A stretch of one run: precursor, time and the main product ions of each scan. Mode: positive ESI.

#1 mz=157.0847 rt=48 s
157.0837:100 110.0720:22 84.9561:9 111.0806:9 131.9694:8 109.0422:7 93.0573:7 130.9861:6 132.8416:6 123.1137:6 111.0433:6 138.0914:6 99.0440:4

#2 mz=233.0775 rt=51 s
233.0789:100 199.0981:14 187.1485:12 105.0657:9 181.0858:8 188.0992:8 123.0830:8 201.1183:7 196.1210:7 185.0482:7 159.1198:7 181.1186:6 188.1266:6 104.0700:6 215.0891:6 199.0708:5 198.1102:5 215.1267:5 213.9242:4

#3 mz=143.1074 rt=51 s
143.1046:100 125.0955:61 125.0587:31 97.1044:17 88.0231:13 115.9630:13 126.0649:11 114.0969:11 107.0828:10 98.0586:9 106.9418:5

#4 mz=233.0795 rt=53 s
233.0777:100 199.0972:23 187.1485:11 89.0595:10 179.0703:10 173.0846:9 175.0297:9 153.0895:8 132.1008:8 169.0865:8 187.0683:7 200.0669:7 215.1192:7 142.0957:7 159.1049:7 216.9677:6 196.0132:6 179.1045:5 189.1061:4 198.0814:4 215.0259:4 200.0951:3 216.0173:3

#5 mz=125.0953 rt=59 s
125.0941:100 107.0853:11 107.9461:11 109.0640:9 97.0090:9 97.0660:8 97.0240:8

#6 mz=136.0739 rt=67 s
136.0747:100 89.0581:20 117.0898:14 125.0351:11 109.0669:9 97.9891:9 107.0703:8 116.9904:7 90.9399:5

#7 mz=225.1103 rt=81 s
225.1091:100 114.0917:25 109.0640:12 208.0969:11 127.1144:11 113.0582:11 123.0777:11 191.1826:10 197.1188:10 179.1385:10 151.1105:9 125.0955:9 178.1317:9 189.0851:9 149.1378:8 201.0963:8 209.1134:8 176.0360:7 209.0801:7 217.0704:7 191.1495:7 167.1029:6 100.1100:6 133.0992:5 207.0969:4 171.0878:4 209.1476:3

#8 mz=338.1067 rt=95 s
338.1081:100 181.0834:54 206.0951:21 223.0885:11 285.1382:9 277.1057:9 322.2452:8 225.1008:7 114.0898:7 293.2194:7 157.1209:7 320.3027:6 175.1189:6 195.0463:6 215.0194:6 224.9152:6 183.0923:6 157.0844:5 125.0959:5 319.0602:5 151.1000:5 304.1522:5 323.2291:5 133.1019:5 248.9771:5 293.0295:5 258.8926:5 315.1427:3 175.0009:3

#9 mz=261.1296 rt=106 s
261.1292:100 243.0489:9 225.0495:8 227.1260:7 227.1651:6 243.1661:6 207.1586:6 245.0976:5 185.0328:5 245.0734:5 101.0608:5 113.0617:5 225.1255:5 243.2121:5 127.1121:4 225.0955:4 240.0649:4 189.1230:4 243.0868:4 165.0872:4 209.1185:4 217.2674:4 221.0330:4 220.0468:4 151.0717:4 181.1284:4 209.1468:4 259.1731:3 168.1104:3 155.0739:3 207.1337:3 172.0957:3 210.1178:3 170.0598:3 139.0349:3 169.0871:3

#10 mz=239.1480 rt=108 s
239.1465:100 89.0588:34 177.1102:30 163.0744:25 133.0822:23 185.0970:13 134.0881:13 221.1173:10 151.0888:10 163.1003:10 159.0939:8 193.0589:8 175.1071:8 221.0270:8 179.0680:7 103.0794:7 223.1087:4

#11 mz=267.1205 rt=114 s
267.1216:100 191.1050:18 192.0394:13 229.1290:13 222.0765:12 99.0806:12 161.1075:11 145.1002:11 123.0756:10 205.0896:10 265.1523:10 180.1152:10 187.0576:10 189.9617:10 130.0932:9 163.1185:9 251.2443:9 161.0492:9 205.0331:9 248.0615:8 115.0708:8 125.0593:8 136.0711:8 235.1361:7 249.1272:7 193.1116:7 249.1495:7 265.1142:6 251.1807:5 210.1227:5 225.1440:5

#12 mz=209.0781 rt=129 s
209.0759:100 149.0628:16 194.0572:12 110.0350:9 193.0768:8 105.0769:7 199.0764:7 109.0616:7 163.0869:7 191.0967:6 91.0507:6 87.0424:6 165.0821:6 95.0848:6 175.0958:6 125.0584:5 173.0130:5 123.0757:5 151.0829:5 133.0990:5 136.0898:5 193.1160:4 99.0432:4 149.1441:4 151.0058:4 111.0433:4 178.0543:3

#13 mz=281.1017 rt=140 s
185.0835:100 277.0784:85 259.0668:84 263.0884:83 281.1043:71 268.0706:51 265.1401:31 159.0791:28 184.0698:27 207.0209:27 263.1327:26 232.0630:25 209.0799:24 221.1684:21 97.0263:21 139.0352:20 181.0859:20 278.0865:19 133.1118:18 169.0704:18 191.0737:18 193.1258:17 235.0962:17 206.0519:17 197.0799:17 246.0880:16 204.0792:16 172.0352:16 245.0432:15 138.0526:15 260.0583:15 174.0945:14 125.0905:14 195.0323:14 138.9891:14 178.0386:14

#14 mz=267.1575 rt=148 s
249.1471:100 249.1146:98 250.1087:76 265.1399:71 163.1120:69 209.1192:69 231.1657:66 213.1302:61 139.1135:59 221.0819:55 99.0479:54 129.0595:50 193.0876:49 109.0676:48 192.1067:46 183.1011:44 203.1125:42 260.0521:40 250.1568:39 232.1336:39 203.0678:38 189.1304:37 161.0886:35 173.0654:35 252.8508:34 251.1897:34 173.0986:33 151.1434:32 133.0850:31 135.1178:31 151.0711:31 139.0722:30 165.0817:30 241.0534:30 250.1809:30 250.3139:30

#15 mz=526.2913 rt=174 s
526.2917:100 181.0490:63 219.1025:16 151.0381:16 185.0812:15 313.0919:15 267.1557:9 283.1538:8 199.0617:8 343.1041:8 169.0512:7 295.0789:5 182.0545:5 220.1066:4 307.1534:4 265.1412:4 309.1656:4 323.1480:4 337.1039:3 170.0521:3 268.1637:3 281.1423:3 279.1178:3 149.0608:3 508.7631:3 284.1484:3 214.9644:3 243.1611:2 127.0403:2

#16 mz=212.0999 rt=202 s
149.0596:100 105.0334:34 150.0625:12 106.0371:2

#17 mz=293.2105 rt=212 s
293.2135:100 277.1530:50 193.1547:49 275.1997:45 211.1355:44 175.1462:40 159.1197:38 276.1996:37 95.0863:37 291.1966:34 257.1880:30 119.0866:29 215.0260:29 259.1525:29 123.0822:26 99.0420:25 233.1932:25 151.1129:25 241.1440:25 125.0988:23 167.1475:22 124.0841:22 157.1075:20 127.0729:19 211.1720:19 275.1687:17 121.0999:17 229.1109:17 121.0639:16 183.1245:16 149.1276:16 191.1392:16 163.0864:16 276.1749:16 219.1458:15 141.1000:15

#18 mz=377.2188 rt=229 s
375.1742:100 359.2091:99 343.2085:91 245.1384:71 360.2112:70 341.1949:59 217.1045:50 217.1428:49 231.1246:44 147.1156:41 99.0407:29 185.1129:29 125.0947:28 127.0774:26 107.0821:26 323.1823:26 227.1246:25 167.1059:24 304.6726:23 129.0924:22 132.1041:21 175.0969:21 115.0727:20 209.1166:19 262.1302:19 125.0573:19 221.1161:19 258.1153:19 181.0479:19 203.1294:19 153.1044:18 145.1209:18 232.1331:18 341.2383:18 263.1298:17 138.0552:17

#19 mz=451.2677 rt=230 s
451.2676:100 449.2506:25 433.2595:5 245.1325:5 393.2066:4 435.2551:4 133.0850:4 227.1275:3 323.1920:3 417.2214:3 335.1892:3 251.1297:3 333.1657:3 209.1570:3 221.1172:2 249.1046:2 246.1405:2 397.2215:2 435.1890:2 167.1098:2 219.1039:2 239.0889:2 337.2075:2 288.1577:2 415.2299:2 155.1120:2 245.1669:2 389.1430:2 179.1086:2 434.2681:2 223.0915:2 287.1498:2 184.0760:2 137.0682:2 310.1564:2 432.2439:2

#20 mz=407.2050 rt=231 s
407.2049:100 405.1835:25 251.1241:22 227.1312:10 389.1903:9 185.0837:8 167.0686:7 245.1373:7 405.2564:6 101.0593:6 373.1926:6 157.1221:6 389.2430:6 235.0946:6 335.1832:5 137.0604:5 252.1271:5 319.1005:5 249.1008:5 391.2418:5 215.0777:4 123.0830:4 183.1037:4 211.1025:4 319.1216:4 184.0723:4 261.1411:3 155.1546:3 201.0165:3 225.1458:3 145.0974:3 198.1193:3 233.0907:3 115.0724:3 176.0779:3 217.1169:3

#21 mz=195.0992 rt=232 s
195.1008:100 179.1131:9 154.1192:7 136.1201:7 154.0591:7 119.0689:7 151.0729:7 125.0984:6 176.9785:6 138.0991:6 121.0647:6 135.0426:6 177.1046:5 133.0816:5 149.0939:5

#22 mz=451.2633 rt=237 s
451.2672:100 449.2523:30 335.1872:10 449.2122:9 415.1693:7 433.2530:7 413.2165:6 227.1302:5 245.1342:5 183.0996:5 431.2314:5 263.1339:5 333.1719:4 251.1640:4 123.0406:4 229.1325:4 235.0988:3 390.2256:3 435.2703:3 399.2516:3 309.1270:3 231.1238:3 407.2465:3 257.1175:3 279.1631:3 265.1450:3 417.2530:3 381.2400:3 171.1122:3 161.0686:3 391.2068:3 123.0759:3 167.0968:3 249.1490:3 160.0611:3 209.0871:3

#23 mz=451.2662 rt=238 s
451.2630:100 449.2477:41 335.1867:10 245.1366:7 415.1768:7 109.0662:7 309.1684:6 189.1192:6 207.0637:5 393.2292:5 191.1114:5 291.1610:5 206.1212:4 251.1639:4 251.1225:4 153.0886:4 277.1449:4 417.2667:4 123.0429:4 223.1310:4 238.1165:4 394.2329:4 235.1360:4 208.0692:4 226.1645:4 243.1168:4 289.1649:4 433.2417:4 295.1421:4 233.1133:3 317.2062:3 287.1485:3 279.1519:3 434.2551:3 246.1438:3 231.1270:3

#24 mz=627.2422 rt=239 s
209.0802:100 191.0710:28 417.1562:24 181.0839:22 624.3803:15 193.0865:13 393.1920:12 625.3240:12 177.0526:11 151.0379:11 167.0753:11 211.0953:10 179.0713:9 210.0862:9 235.0965:9 331.1364:9 439.2491:8 297.1403:8 181.0503:8 323.1727:7 233.1165:7 314.0982:7 415.1429:7 195.0725:7 497.7653:7 625.3944:6 151.0681:6 359.1427:6 365.1206:6 378.2289:6 399.1685:6 297.0763:6 581.2473:6 163.1146:6 207.0624:6 307.0978:6

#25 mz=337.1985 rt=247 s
337.1987:100 335.1824:15 335.2196:7 133.0990:5 217.1242:4 123.0845:4 149.1018:3 183.1015:3 119.0861:3 319.1588:3 173.0614:3 277.1729:3 278.1768:3 301.1866:3 227.1327:3 170.0314:3 184.0832:3 255.2420:3 243.1728:3 108.0938:3 125.0914:2 135.0414:2 135.0780:2 276.1161:2 163.0166:2 335.1125:2 319.2793:2 121.0629:2 176.0768:2 317.1672:2 279.1952:2 189.0911:2 221.0721:2 195.1001:2 201.1447:2 317.2051:2

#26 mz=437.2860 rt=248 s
437.2880:100 435.2757:27 435.2410:17 417.2569:5 419.2708:5 377.2347:4 183.1034:3 217.1413:3 181.0472:3 177.0899:2 420.2797:2 125.0929:2 163.0788:2 285.1725:2 385.2715:2 285.1119:2 421.2182:2 209.0830:2 435.1792:2 193.0524:2 189.1222:2 145.0708:2 403.2616:2 167.1049:2 307.1833:2 401.2586:2 275.1493:2 347.1772:1 255.1367:1 209.1045:1 209.1492:1 159.1192:1 341.6844:1 418.2518:1 196.1144:1 201.1026:1

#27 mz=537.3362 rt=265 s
537.3379:100 535.3240:85 519.3224:8 177.1139:8 133.0861:7 517.3150:6 177.0559:5 124.0835:5 534.3100:4 209.1171:4 310.1624:4 305.1666:4 535.2127:4 245.1418:4 379.2103:4 534.2705:4 184.0709:4 143.1052:3 419.2325:3 191.1459:3 335.1788:3 193.1201:3 89.0603:3 167.0645:3 175.1144:3 499.2940:3 161.1004:3 339.1848:3 517.2712:3 199.1254:3 319.1615:3 148.1213:3 477.2797:3 365.2361:3 247.1268:3 319.1917:3

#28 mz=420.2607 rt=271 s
385.2184:100 227.1258:75 245.1412:44 215.1261:35 189.1111:30 231.1255:25 125.0978:22 229.1421:21 213.1113:18 228.1286:16 386.2295:15 401.2248:12 226.2149:12 95.0487:8 386.2750:8 418.1864:8 253.1468:8 244.1816:8 400.2423:8 167.0976:7 383.1586:7 95.0845:7 418.2553:7 185.1267:7 149.0587:7 138.1066:7 217.0822:7 402.2262:7 403.2516:7 196.1499:6 209.1219:6 283.0957:6 171.1359:6 199.1480:6 207.0658:6 383.2492:6

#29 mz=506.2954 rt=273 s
227.1273:100 471.2574:81 245.1393:80 453.2464:47 504.3050:38 283.1531:37 301.1667:36 503.3010:28 472.2611:24 454.2518:21 181.1228:18 246.1429:16 125.0986:14 209.1105:14 228.1298:13 302.1678:13 284.1508:13 163.1100:12 221.1598:10 447.2710:10 189.1117:10 489.2979:9 503.3440:9 487.2709:9 219.1306:9 245.1872:9 143.1084:8 264.1008:8 255.1755:8 449.2838:8 473.2665:8 153.1295:8 204.1366:8 183.1239:7 135.0820:7 315.1884:7

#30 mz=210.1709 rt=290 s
149.0598:100 105.0325:58 138.1261:47 100.0993:37 153.0880:22 193.1443:19 133.1059:18 151.0739:15 95.0495:14 107.0486:14 150.1026:13 109.0624:13 200.1262:13 145.0262:13 193.1233:13 161.1031:12 173.0143:12 106.0381:12 182.0909:12 125.0947:11 191.1507:11 95.0821:10 165.1332:10 177.1101:10 154.0907:10 137.0654:9 123.0803:9 135.1126:9 99.0489:9 122.0635:8 135.0785:8 191.1191:8 191.0665:7 141.0153:6 175.1086:5 121.0645:5

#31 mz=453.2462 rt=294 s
453.2452:100 451.2641:49 227.1273:15 419.2461:11 451.1855:11 149.0977:10 437.2495:9 209.1151:8 399.2368:8 435.2767:8 193.1619:7 245.1399:7 107.0828:7 229.1649:7 145.0994:7 355.1967:6 151.0764:6 181.0608:6 141.0575:6 109.1005:6 263.0836:6 393.2285:6 415.2772:6 419.2829:6 265.1427:6 416.2797:5 228.1336:5 249.1408:5 182.0757:5 287.0935:5 223.1327:5 171.0937:5 234.1496:5 111.0398:5 201.0751:5 281.1618:5

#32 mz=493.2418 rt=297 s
493.2404:100 491.2912:8 249.1089:6 189.1117:2 209.1582:2 305.1422:2 227.1296:2 477.2878:1 149.0958:1 227.1674:1 351.2560:1 421.2541:1 473.2747:1 105.0689:1 177.1230:1 245.1347:1 267.1334:1 197.1190:1 173.0974:1 456.2716:1 125.0987:1 249.1477:1 307.1887:1 396.2317:1 437.2847:1 211.1339:1 237.1092:1 272.0969:1 250.1070:1 473.3689:1 210.1250:1 478.2890:1 192.1068:1 321.1635:1 323.2318:1 234.2275:1

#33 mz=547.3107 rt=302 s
545.3394:100 529.3062:84 359.2102:49 227.1265:47 371.2439:47 189.1133:46 125.0944:46 337.1032:39 511.2921:36 511.3235:35 171.1060:33 217.1422:33 355.2189:31 369.2331:28 530.3146:28 411.2785:27 509.3266:26 511.3615:25 213.1336:25 415.2322:24 99.0444:24 245.1378:24 193.1225:23 203.1324:23 491.2785:22 387.2439:22 544.3099:22 231.1285:20 191.1048:19 109.0993:19 181.1324:19 211.1329:19 214.1101:18 544.3859:18 279.1573:17 261.1806:17

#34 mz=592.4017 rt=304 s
227.1285:100 245.1388:99 399.2367:65 439.2731:44 521.3467:34 589.3359:28 440.2647:24 537.3491:24 351.1821:20 417.2416:19 317.2835:19 316.2852:18 189.1160:18 590.3627:17 369.1877:16 590.3373:16 407.2374:15 246.1424:14 291.1877:14 229.1443:14 213.1107:14 251.1621:14 403.2661:14 541.3354:14 277.2116:13 465.2381:13 573.3582:13 539.3517:13 275.1981:13 278.2224:13 401.2167:13 386.2344:13 277.1779:12 289.1765:12 441.2685:12 590.3163:12

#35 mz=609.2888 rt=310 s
609.2863:100 607.3109:21 607.3412:18 227.1283:18 573.3668:9 209.0783:9 589.3521:9 421.1855:7 435.1958:7 125.0949:6 403.2675:6 165.1265:6 606.4109:6 591.3289:6 588.3905:6 387.2311:6 572.3573:6 151.1104:5 557.3285:5 606.3379:5 335.1611:5 133.1069:5 277.1420:5 223.1287:5 291.1683:5 119.0820:5 411.2373:5 588.3238:4 523.3565:4 537.3363:4 574.3580:4 539.2844:4 511.3372:4 197.0845:4 153.0983:4 555.3072:4

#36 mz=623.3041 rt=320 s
623.3038:100 435.1969:11 437.2125:7 621.3895:7 621.2997:5 621.3489:5 209.0771:4 227.1264:4 620.3829:3 585.3308:2 167.1078:2 211.0970:2 436.1994:2 603.3326:2 438.2159:2 603.3749:1 215.1452:1 399.2304:1 609.3644:1 589.3578:1 571.3538:1 454.2309:1 605.3717:1 219.1052:1 228.1295:1 379.2110:1 607.3438:1 413.2233:1 241.1427:1 153.0898:1 171.1075:1 577.3268:1 587.3776:1 277.2123:1 245.1359:1 191.0993:1

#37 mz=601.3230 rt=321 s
583.3124:100 413.2175:100 227.1256:70 598.3267:59 599.3290:42 584.3157:41 397.2193:40 189.1140:32 395.2044:22 414.2176:19 567.3267:18 245.1357:18 565.3077:18 293.1737:16 415.2305:16 399.2402:15 171.0991:13 125.0928:12 121.0992:10 379.2092:10 187.1003:10 193.1207:10 400.2294:10 97.0977:10 228.1349:10 585.3211:10 439.2406:10 243.1188:9 581.3469:9 181.0897:9 581.3019:9 203.0656:9 175.1118:9 566.3018:9 548.4052:8 327.2146:8

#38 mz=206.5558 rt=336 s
105.0334:100 195.0507:17 204.0531:14 160.9871:12 106.0360:8 197.0100:6 107.0475:6 162.0199:5 77.0368:5 99.0455:4 200.9810:3

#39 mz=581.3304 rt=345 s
581.3278:100 579.3500:28 409.2263:7 228.1346:5 189.1150:5 211.0914:4 393.2223:4 503.3464:4 337.1075:4 125.0960:4 421.2161:4 227.1339:4 578.3444:4 267.1580:4 265.1404:4 371.2437:4 394.2218:3 267.1173:3 503.3741:3 395.2333:3 456.2301:3 153.0858:3 275.1661:3 319.2305:3 337.1993:3 110.1027:3 439.2403:3 455.2201:3 195.0951:3 239.1616:3 561.3214:3 545.2233:3 359.2196:2 237.1137:2 231.1774:2 294.2165:2

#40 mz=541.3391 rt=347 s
541.3346:100 227.1286:77 399.2396:62 539.3184:58 369.2230:53 522.3468:32 125.0934:30 193.1200:26 521.3434:26 539.3734:22 153.0927:22 523.3429:22 489.3508:22 143.1080:20 171.1094:20 400.2404:20 337.1085:19 189.1121:17 155.1047:17 190.1149:16 245.1354:16 277.2173:15 525.3434:15 506.3717:14 525.3738:14 505.3593:13 383.2387:13 353.2244:13 538.3093:13 209.1162:13 509.3315:13 405.2346:13 165.0892:12 277.1820:12 526.3520:12 507.3675:12

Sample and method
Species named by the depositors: Homo sapiens
Instrument: maXis
Preparation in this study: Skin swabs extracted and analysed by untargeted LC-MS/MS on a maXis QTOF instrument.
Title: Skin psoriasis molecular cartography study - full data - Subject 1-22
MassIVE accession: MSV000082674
